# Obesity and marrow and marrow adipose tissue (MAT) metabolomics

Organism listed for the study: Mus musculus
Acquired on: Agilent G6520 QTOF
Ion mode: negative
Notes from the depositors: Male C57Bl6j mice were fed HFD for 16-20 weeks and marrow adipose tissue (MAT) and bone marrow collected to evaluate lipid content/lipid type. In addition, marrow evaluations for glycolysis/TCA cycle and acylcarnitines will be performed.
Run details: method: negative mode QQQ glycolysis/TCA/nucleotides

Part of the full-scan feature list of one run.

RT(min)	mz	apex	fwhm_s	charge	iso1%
13.82	250.983	1.8e3	49	-	-
13.82	257.929	1.3e3	45	-	-
13.82	403.002	1.2e3	8	-	-
13.82	360.146	7.7e2	24	-	-
13.84	326.025	1.6e3	28	-	-
13.84	415.181	1.0e3	40	-	-
13.84	209.066	8.6e2	50	-	-
13.84	338.897	8.3e2	18	-	-
13.85	621.324	1.5e3	150	-	-
13.85	270.900	1.4e3	23	-	-
13.85	474.244	1.2e3	11	-	-
13.85	293.892	8.0e2	18	-	-
13.87	530.307	1.3e3	21	-	-
13.87	474.252	1.1e3	12	-	-
13.87	514.284	8.0e2	11	-	-
13.88	255.826	1.4e3	8	-	-
13.88	446.238	1.2e3	24	-	-
13.88	490.279	1.2e3	50	-	-
13.88	585.344	1.2e3	57	-	-
13.88	545.298	9.1e2	8	-	-
13.88	499.279	8.2e2	16	-	-
13.90	370.872	1.3e3	35	-	-
13.90	449.288	8.9e2	16	-	-
13.90	753.380	8.8e2	71	-	-
13.92	389.124	1.6e3	78	-	-
13.92	201.803	8.8e2	32	-	-
13.92	637.343	8.8e2	32	-	-
13.92	623.325	8.4e2	11	-	-
13.93	316.065	1.7e3	65	-	-
13.93	330.922	1.6e3	16	-	-
13.93	673.346	1.2e3	75	-	-
13.93	318.067	8.6e2	9	-	-
13.93	518.282	8.5e2	23	-	-
13.97	257.822	1.0e3	20	-	-
13.97	297.030	9.9e2	46	-	-
13.98	516.276	1.1e3	28	-	-
13.98	622.324	8.4e2	37	-	-
13.98	359.116	8.2e2	13	-	-
13.98	268.087	8.0e2	15	-	-
14.00	458.229	7.7e2	12	-	-
